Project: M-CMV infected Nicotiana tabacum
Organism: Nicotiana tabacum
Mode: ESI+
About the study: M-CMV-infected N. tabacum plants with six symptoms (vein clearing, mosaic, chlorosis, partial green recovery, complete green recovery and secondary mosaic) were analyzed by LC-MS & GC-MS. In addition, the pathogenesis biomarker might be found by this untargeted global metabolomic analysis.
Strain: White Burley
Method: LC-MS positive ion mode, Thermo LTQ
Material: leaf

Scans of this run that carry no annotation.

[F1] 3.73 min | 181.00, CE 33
134.03 <100>; 133.10 <76>; 163.07 <24>; 135.09 <18>; 132.13 <8>; 162.14 <6>; 148.96 <5>

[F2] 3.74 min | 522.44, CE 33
329.38 <100>; 504.35 <54>; 328.76 <40>; 505.42 <29>; 503.42 <23>; 330.42 <23>; 192.17 <18>; 331.28 <7>; 193.15 <6>; 227.24 <6>

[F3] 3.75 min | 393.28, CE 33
148.94 <100>; 150.03 <48>; 202.99 <44>; 273.14 <33>; 280.09 <32>; 185.09 <32>; 261.11 <30>; 231.10 <28>; 166.92 <24>; 375.26 <19>

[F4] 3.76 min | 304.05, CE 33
286.84 <100>; 200.09 <38>; 199.04 <18>; 218.13 <8>; 286.03 <6>

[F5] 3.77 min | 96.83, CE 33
96.87 <100>; 68.89 <1>

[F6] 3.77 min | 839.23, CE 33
821.50 <100>; 820.85 <36>; 659.44 <35>; 789.37 <13>; 658.77 <12>; 802.51 <10>; 788.43 <8>; 627.59 <5>; 803.37 <5>; 677.53 <4>

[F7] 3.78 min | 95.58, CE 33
95.98 <100>; 94.94 <84>

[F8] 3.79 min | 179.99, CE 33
132.93 <100>; 163.12 <80>; 133.95 <53>; 131.93 <26>; 151.07 <17>; 162.10 <15>; 161.04 <10>; 134.96 <8>; 148.06 <7>; 152.04 <6>

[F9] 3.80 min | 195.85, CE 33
163.96 <100>; 163.20 <27>; 177.13 <12>; 178.14 <5>

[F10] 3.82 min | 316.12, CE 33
299.03 <100>; 298.34 <14>; 271.20 <9>; 245.36 <5>; 297.00 <5>; 283.06 <4>; 270.17 <4>

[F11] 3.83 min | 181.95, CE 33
133.99 <100>; 132.89 <47>; 134.95 <42>; 150.00 <11>; 163.02 <9>; 163.99 <8>; 149.02 <6>; 136.00 <5>

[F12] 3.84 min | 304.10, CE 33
286.85 <100>; 199.11 <18>; 285.23 <5>; 271.04 <4>

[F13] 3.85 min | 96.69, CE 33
95.91 <100>; 96.99 <90>

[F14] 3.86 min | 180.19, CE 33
163.12 <100>; 133.95 <69>; 133.03 <61>; 162.43 <21>; 134.94 <11>; 131.95 <10>; 161.11 <7>

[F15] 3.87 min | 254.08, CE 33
236.95 <100>

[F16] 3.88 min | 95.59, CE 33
95.95 <100>; 94.87 <70>

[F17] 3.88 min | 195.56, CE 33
164.04 <100>; 163.20 <53>; 177.07 <27>; 177.96 <8>; 148.98 <7>; 181.73 <6>; 167.15 <5>; 134.13 <4>

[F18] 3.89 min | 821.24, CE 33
659.35 <100>; 627.38 <38>; 303.28 <5>; 789.50 <4>

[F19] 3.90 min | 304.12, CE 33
286.99 <100>; 199.09 <22>; 286.26 <21>; 285.18 <4>

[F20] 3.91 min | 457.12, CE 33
439.11 <100>; 191.11 <50>; 421.24 <25>; 209.18 <19>; 133.03 <7>; 403.17 <6>

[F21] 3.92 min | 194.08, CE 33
166.02 <100>; 166.97 <12>

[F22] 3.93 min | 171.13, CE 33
88.94 <100>; 71.79 <11>; 153.03 <8>; 142.05 <7>

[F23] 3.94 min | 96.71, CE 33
95.81 <100>; 96.88 <76>

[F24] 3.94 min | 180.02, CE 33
163.00 <100>; 132.98 <91>; 133.98 <71>; 131.89 <27>; 162.02 <14>; 134.92 <11>; 160.96 <11>; 150.93 <7>; 95.02 <5>

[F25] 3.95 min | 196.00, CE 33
164.01 <100>; 163.13 <23>; 177.05 <11>; 178.04 <5>; 181.67 <5>

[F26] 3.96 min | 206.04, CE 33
188.96 <100>; 187.10 <7>

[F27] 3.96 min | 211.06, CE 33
193.08 <100>; 149.11 <79>; 177.89 <54>; 178.99 <32>; 192.13 <29>; 164.98 <13>; 174.96 <11>; 164.03 <9>; 194.13 <7>; 180.92 <7>

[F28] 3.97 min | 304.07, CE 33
286.91 <100>; 199.18 <21>; 286.28 <19>; 285.11 <13>; 135.05 <11>; 136.09 <8>; 134.05 <5>

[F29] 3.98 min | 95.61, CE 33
95.94 <100>; 94.96 <68>

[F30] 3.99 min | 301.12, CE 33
132.89 <100>; 133.98 <71>; 271.35 <8>; 270.27 <6>

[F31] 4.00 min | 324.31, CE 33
294.22 <100>; 190.06 <51>; 295.29 <21>; 293.25 <11>; 191.09 <9>; 172.02 <7>

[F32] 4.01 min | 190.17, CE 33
172.92 <100>; 155.10 <5>

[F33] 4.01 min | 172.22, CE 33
154.09 <100>; 155.07 <8>; 108.92 <6>

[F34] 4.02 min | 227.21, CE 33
195.16 <100>; 208.99 <69>; 180.04 <10>; 196.19 <6>; 210.15 <5>

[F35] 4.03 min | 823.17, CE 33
538.22 <100>; 659.36 <43>; 700.19 <34>; 805.37 <33>; 627.42 <23>; 698.29 <23>; 790.60 <17>; 660.29 <17>; 789.46 <12>; 628.35 <11>

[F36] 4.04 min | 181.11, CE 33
134.04 <100>; 133.07 <67>; 163.06 <33>; 135.06 <19>; 132.21 <8>; 149.02 <6>; 161.99 <5>

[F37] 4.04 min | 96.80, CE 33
95.79 <100>; 96.91 <82>

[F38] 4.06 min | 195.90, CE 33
163.88 <100>; 163.17 <50>; 177.07 <15>; 177.98 <8>; 134.06 <5>; 181.93 <5>; 179.08 <4>

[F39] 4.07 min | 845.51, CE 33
813.53 <100>; 814.53 <33>; 722.40 <18>; 690.36 <17>; 691.48 <7>; 542.34 <4>; 811.55 <4>

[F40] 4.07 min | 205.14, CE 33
187.15 <100>; 186.14 <54>; 169.91 <25>; 169.14 <11>; 148.95 <8>; 188.04 <5>

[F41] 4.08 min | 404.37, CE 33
192.08 <100>; 386.47 <88>; 387.48 <14>; 190.27 <14>; 368.39 <13>; 164.09 <8>; 193.25 <5>

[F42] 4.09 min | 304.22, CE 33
286.87 <100>; 286.26 <19>; 199.10 <18>; 285.18 <5>

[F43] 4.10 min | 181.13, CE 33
163.09 <100>; 134.07 <10>; 133.07 <7>

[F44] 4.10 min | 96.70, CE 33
96.92 <100>; 68.86 <1>

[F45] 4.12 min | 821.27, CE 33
659.28 <100>; 627.30 <42>; 641.53 <26>; 803.48 <24>; 789.46 <6>; 303.26 <6>; 583.63 <5>

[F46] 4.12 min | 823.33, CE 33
659.24 <100>; 660.31 <55>; 627.33 <32>; 803.54 <23>; 628.39 <20>; 804.54 <15>; 641.57 <14>; 642.53 <12>; 789.26 <7>; 303.24 <6>

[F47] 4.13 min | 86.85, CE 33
86.84 <100>; 58.93 <1>; 56.97 <1>; 57.90 <1>

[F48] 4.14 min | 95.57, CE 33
95.90 <100>; 94.83 <59>

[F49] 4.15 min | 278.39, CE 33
233.13 <100>; 234.15 <19>; 116.93 <15>; 90.88 <15>; 104.92 <13>; 191.12 <11>; 155.05 <10>

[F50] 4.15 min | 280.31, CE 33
234.16 <100>; 204.82 <21>; 233.13 <13>; 90.89 <10>; 116.96 <10>; 149.02 <9>; 192.07 <9>; 235.19 <8>; 104.87 <8>; 155.98 <7>

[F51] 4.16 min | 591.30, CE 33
278.17 <100>

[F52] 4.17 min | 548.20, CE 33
531.23 <100>; 530.52 <15>

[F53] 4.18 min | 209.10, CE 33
191.05 <100>; 109.00 <27>; 135.05 <13>; 152.96 <11>; 173.08 <7>; 123.01 <5>

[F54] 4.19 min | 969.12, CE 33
807.45 <100>; 775.41 <82>; 937.55 <80>; 613.40 <36>; 645.36 <32>; 936.82 <14>; 919.49 <11>; 814.59 <9>; 935.67 <6>; 684.41 <6>

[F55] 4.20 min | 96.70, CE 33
96.93 <100>; 68.90 <2>

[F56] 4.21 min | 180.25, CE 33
134.07 <100>; 133.01 <94>; 163.03 <91>; 135.07 <21>; 132.04 <14>; 162.21 <11>; 161.05 <8>

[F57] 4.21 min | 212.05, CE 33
195.05 <100>

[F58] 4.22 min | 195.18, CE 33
134.09 <100>; 135.05 <22>; 133.19 <9>

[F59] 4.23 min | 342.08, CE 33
325.16 <100>

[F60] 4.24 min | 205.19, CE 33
187.15 <100>; 186.16 <61>; 169.96 <28>; 169.18 <12>; 149.09 <7>; 188.04 <7>
